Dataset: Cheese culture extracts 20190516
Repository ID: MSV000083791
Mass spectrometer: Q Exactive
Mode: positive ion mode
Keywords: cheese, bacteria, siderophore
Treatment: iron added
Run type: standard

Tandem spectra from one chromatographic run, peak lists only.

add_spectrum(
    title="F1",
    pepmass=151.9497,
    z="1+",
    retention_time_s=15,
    peak_list={68.983: 3, 70.942: 4, 82.014: 4, 84.945: 5, 86.993: 4, 100.024: 26, 101.026: 8, 105.004: 9, 106.004: 4, 107.960: 100, 108.962: 10, 109.959: 3, 110.009: 5, 111.969: 10, 118.036: 10, 119.036: 6, 123.014: 4, 125.962: 4, 128.019: 57, 129.020: 23, 129.979: 6, 130.017: 8, 130.967: 4, 133.950: 6, 146.030: 14, 147.031: 6, 148.978: 10}
)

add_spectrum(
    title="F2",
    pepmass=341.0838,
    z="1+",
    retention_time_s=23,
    peak_list={86.091: 8, 220.941: 11, 223.076: 41, 287.174: 10, 341.084: 100}
)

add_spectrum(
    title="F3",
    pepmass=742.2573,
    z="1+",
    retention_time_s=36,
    peak_list={70.065: 6, 199.017: 7, 283.026: 3, 301.037: 10, 313.037: 4, 398.089: 100, 399.091: 10}
)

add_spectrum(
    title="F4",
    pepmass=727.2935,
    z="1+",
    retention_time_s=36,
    peak_list={98.976: 4, 116.986: 4, 199.039: 6, 226.051: 7, 236.071: 4, 244.061: 4, 280.061: 4, 281.092: 18, 282.075: 3, 298.072: 7, 299.103: 15, 323.102: 9, 341.114: 19, 383.124: 100, 384.128: 8, 401.135: 40, 402.138: 4, 424.151: 4}
)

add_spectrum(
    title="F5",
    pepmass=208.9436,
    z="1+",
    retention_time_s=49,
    peak_list={84.960: 9, 157.013: 7, 185.928: 20, 203.939: 100, 208.942: 11}
)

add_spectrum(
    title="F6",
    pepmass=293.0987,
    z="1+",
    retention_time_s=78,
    peak_list={175.090: 29, 188.074: 12, 208.883: 10, 219.236: 6, 226.894: 21, 254.836: 6, 270.839: 12, 288.853: 6, 293.099: 100}
)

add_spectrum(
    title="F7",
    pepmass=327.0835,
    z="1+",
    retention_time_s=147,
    peak_list={85.086: 4, 89.060: 7, 96.096: 3, 141.949: 4, 217.098: 10, 219.214: 4, 262.879: 4, 280.890: 5, 327.084: 100}
)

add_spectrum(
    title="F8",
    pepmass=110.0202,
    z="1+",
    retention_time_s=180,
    peak_list={67.055: 4, 68.995: 4, 72.938: 3, 77.999: 3, 79.054: 5, 81.070: 6, 87.004: 100, 96.009: 14, 105.003: 5}
)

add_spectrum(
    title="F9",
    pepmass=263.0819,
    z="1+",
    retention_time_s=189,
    peak_list={64.978: 6, 65.943: 4, 84.960: 10, 169.089: 5, 237.909: 12, 263.082: 100}
)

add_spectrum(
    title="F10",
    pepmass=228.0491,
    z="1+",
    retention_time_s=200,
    peak_list={50.030: 4, 50.044: 4, 53.979: 4, 64.978: 6, 84.960: 6, 90.977: 7, 109.102: 6, 120.045: 74, 121.048: 41, 178.033: 8, 179.036: 34, 180.028: 44, 191.035: 7, 209.047: 100, 210.037: 84, 228.048: 50}
)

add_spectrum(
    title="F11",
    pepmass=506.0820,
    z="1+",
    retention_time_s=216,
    peak_list={265.989: 18, 283.999: 33, 291.039: 12, 303.038: 5, 319.015: 100, 320.018: 6, 337.026: 50, 435.046: 7, 506.082: 43}
)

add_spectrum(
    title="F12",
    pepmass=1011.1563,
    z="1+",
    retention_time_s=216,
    peak_list={265.989: 6, 284.000: 12, 291.038: 11, 303.039: 3, 319.016: 100, 320.017: 5, 337.026: 62, 360.043: 3, 435.045: 9, 460.095: 4, 506.082: 80, 507.088: 5}
)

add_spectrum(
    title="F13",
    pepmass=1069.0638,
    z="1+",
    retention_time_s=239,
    peak_list={85.969: 4, 86.954: 5, 142.069: 9, 144.084: 17, 188.074: 100, 212.996: 5, 293.958: 12, 301.981: 12, 302.989: 26, 319.992: 7, 347.969: 12, 348.977: 32, 363.262: 5, 493.396: 5, 535.037: 39, 536.036: 7, 544.337: 6, 572.109: 6, 650.752: 5, 691.958: 5}
)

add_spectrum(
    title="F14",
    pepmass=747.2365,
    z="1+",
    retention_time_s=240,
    peak_list={60.045: 8, 66.071: 5, 73.043: 5, 132.003: 56, 137.024: 29, 150.015: 11, 178.051: 14, 179.229: 6, 196.061: 16, 206.044: 12, 224.056: 61, 238.071: 100, 268.020: 29, 270.036: 11, 286.032: 11, 300.048: 8, 307.094: 6, 311.338: 6, 615.671: 7, 686.217: 7, 727.041: 6}
)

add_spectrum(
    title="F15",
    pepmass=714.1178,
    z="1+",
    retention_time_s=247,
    peak_list={132.003: 65, 150.014: 5, 224.056: 11, 238.010: 5, 268.020: 100, 269.023: 7, 355.053: 9, 371.764: 3, 491.071: 4}
)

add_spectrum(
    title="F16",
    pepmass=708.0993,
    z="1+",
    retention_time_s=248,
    peak_list={52.969: 5, 89.021: 7, 162.042: 11, 162.055: 59, 192.982: 27, 210.992: 45, 224.056: 29, 229.003: 8, 236.023: 13, 250.003: 29, 254.034: 24, 262.002: 11, 268.013: 69, 280.013: 100, 286.023: 20, 291.027: 8, 298.024: 75, 303.028: 9, 321.038: 11, 328.998: 16, 336.018: 11, 337.036: 18, 347.008: 42, 349.035: 13, 354.031: 28, 365.017: 14, 367.045: 14, 372.040: 27, 390.052: 9, 398.020: 30, 416.030: 26, 485.052: 14, 572.084: 17}
)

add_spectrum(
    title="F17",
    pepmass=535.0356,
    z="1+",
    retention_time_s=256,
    peak_list={80.948: 7, 142.069: 14, 144.084: 9, 188.074: 100, 201.963: 7, 224.054: 9, 233.111: 6, 293.958: 11, 301.981: 19, 302.989: 71, 319.993: 12, 347.969: 13, 348.978: 38, 369.763: 8, 503.344: 8, 535.035: 31}
)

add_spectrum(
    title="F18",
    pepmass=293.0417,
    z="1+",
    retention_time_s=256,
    peak_list={57.034: 16, 73.011: 38, 80.948: 3, 91.021: 5, 95.120: 3, 96.951: 3, 149.024: 5, 203.028: 57, 204.031: 3, 222.022: 4, 226.894: 5, 293.042: 100}
)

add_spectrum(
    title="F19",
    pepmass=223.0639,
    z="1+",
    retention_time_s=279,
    peak_list={54.989: 21, 58.066: 51, 107.085: 29, 119.049: 47, 147.163: 22, 165.127: 25, 175.806: 21, 178.123: 56, 223.064: 100}
)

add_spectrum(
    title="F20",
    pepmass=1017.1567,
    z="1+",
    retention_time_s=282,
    peak_list={60.050: 4, 110.950: 5, 188.074: 22, 190.033: 11, 202.926: 5, 254.314: 5, 295.057: 72, 296.062: 13, 302.989: 46, 303.994: 6, 348.977: 100, 349.979: 5, 383.320: 5, 404.092: 5, 482.130: 6, 536.046: 6}
)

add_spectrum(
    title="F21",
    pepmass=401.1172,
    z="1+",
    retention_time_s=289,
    peak_list={54.930: 5, 80.948: 15, 96.864: 6, 230.027: 76, 298.078: 7, 300.069: 100, 301.072: 11, 401.117: 9}
)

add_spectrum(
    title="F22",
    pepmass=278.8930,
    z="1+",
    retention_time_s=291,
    peak_list={51.036: 4, 71.086: 5, 80.948: 100, 84.960: 8, 87.919: 5, 90.977: 17, 107.051: 6, 149.024: 76, 216.780: 7, 219.058: 20, 255.875: 11}
)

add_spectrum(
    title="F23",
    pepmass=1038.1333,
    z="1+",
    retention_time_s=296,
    peak_list={210.056: 41, 317.040: 33, 322.978: 4, 323.964: 11, 324.971: 100, 325.971: 4, 369.952: 5, 370.958: 19, 407.453: 3, 464.374: 3, 557.017: 8, 558.029: 16, 649.305: 3}
)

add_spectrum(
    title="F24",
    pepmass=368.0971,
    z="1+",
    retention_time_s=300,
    peak_list={80.948: 6, 126.049: 4, 168.065: 4, 190.033: 15, 192.029: 7, 200.074: 45, 201.078: 13, 202.068: 33, 203.072: 5, 212.075: 59, 213.077: 25, 214.069: 57, 215.075: 15, 224.939: 4, 248.058: 20, 249.060: 5, 257.296: 4, 368.099: 100}
)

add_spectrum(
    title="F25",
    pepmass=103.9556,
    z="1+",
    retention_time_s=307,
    peak_list={58.066: 7, 62.930: 100, 84.960: 7}
)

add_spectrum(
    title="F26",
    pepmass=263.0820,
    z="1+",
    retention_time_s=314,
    peak_list={51.370: 5, 67.332: 6, 84.960: 24, 186.504: 8, 240.910: 11, 263.082: 100}
)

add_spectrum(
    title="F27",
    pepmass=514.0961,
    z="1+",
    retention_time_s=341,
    peak_list={80.948: 16, 190.032: 68, 191.039: 10, 206.051: 16, 216.068: 8, 263.085: 8, 327.030: 100, 380.306: 7}
)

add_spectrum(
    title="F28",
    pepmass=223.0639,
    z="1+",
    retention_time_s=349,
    peak_list={58.066: 45, 70.104: 24, 119.049: 77, 159.970: 31, 163.039: 25, 178.123: 43, 199.997: 28, 223.064: 100}
)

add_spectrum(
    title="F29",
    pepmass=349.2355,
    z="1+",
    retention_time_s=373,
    peak_list={54.898: 4, 75.110: 4, 80.948: 31, 82.945: 6, 126.992: 5, 269.073: 4, 349.235: 100}
)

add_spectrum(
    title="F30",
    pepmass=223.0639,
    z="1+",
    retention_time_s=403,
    peak_list={58.066: 55, 74.026: 21, 98.978: 23, 119.049: 54, 149.024: 100, 163.039: 21, 200.971: 24, 223.064: 95}
)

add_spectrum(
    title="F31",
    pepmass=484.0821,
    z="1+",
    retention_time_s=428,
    peak_list={70.995: 4, 73.011: 46, 80.948: 9, 96.081: 5, 160.026: 3, 173.071: 4, 190.032: 100, 191.036: 5, 205.044: 3, 222.004: 6, 224.020: 7, 233.075: 5, 248.008: 4, 279.062: 31, 306.050: 5, 367.057: 15, 379.058: 8, 484.082: 29}
)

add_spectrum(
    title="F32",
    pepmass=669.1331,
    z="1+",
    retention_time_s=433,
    peak_list={70.996: 4, 80.948: 7, 91.864: 4, 128.044: 4, 178.032: 16, 190.032: 100, 217.043: 4, 222.005: 10, 224.020: 45, 224.055: 5, 231.059: 5, 232.082: 4, 243.058: 5, 259.053: 47, 276.073: 5, 292.022: 4, 367.056: 11, 379.058: 14, 464.055: 4, 482.069: 19}
)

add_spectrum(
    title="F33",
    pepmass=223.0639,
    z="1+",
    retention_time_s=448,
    peak_list={58.066: 82, 91.865: 35, 112.957: 32, 119.049: 80, 129.110: 31, 155.975: 60, 178.122: 63, 223.064: 100}
)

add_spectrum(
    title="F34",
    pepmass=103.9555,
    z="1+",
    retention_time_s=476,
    peak_list={58.066: 15, 62.930: 100}
)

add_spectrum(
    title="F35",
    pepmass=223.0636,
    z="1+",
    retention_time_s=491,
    peak_list={58.066: 62, 65.075: 30, 82.895: 29, 107.086: 43, 119.049: 100, 123.080: 54, 131.974: 43, 152.070: 33, 159.969: 54, 164.920: 75, 177.957: 35, 178.123: 69, 223.064: 74}
)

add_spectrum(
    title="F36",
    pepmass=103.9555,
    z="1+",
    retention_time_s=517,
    peak_list={58.066: 10, 62.930: 100}
)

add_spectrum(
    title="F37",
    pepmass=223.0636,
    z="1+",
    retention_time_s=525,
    peak_list={58.066: 53, 112.865: 47, 119.050: 60, 120.875: 52, 123.080: 71, 134.130: 48, 159.970: 62, 164.921: 88, 177.957: 54, 178.123: 74, 199.935: 100, 223.065: 95}
)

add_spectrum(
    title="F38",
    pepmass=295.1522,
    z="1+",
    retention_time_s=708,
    peak_list={80.948: 26, 90.977: 100, 123.042: 9, 158.964: 24, 237.110: 7, 295.152: 15}
)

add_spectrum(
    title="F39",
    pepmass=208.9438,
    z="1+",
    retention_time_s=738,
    peak_list={84.960: 58, 90.055: 7, 102.971: 10, 120.981: 7, 125.987: 10, 143.997: 21, 147.922: 7, 185.928: 28, 186.936: 7, 203.939: 100, 208.945: 22}
)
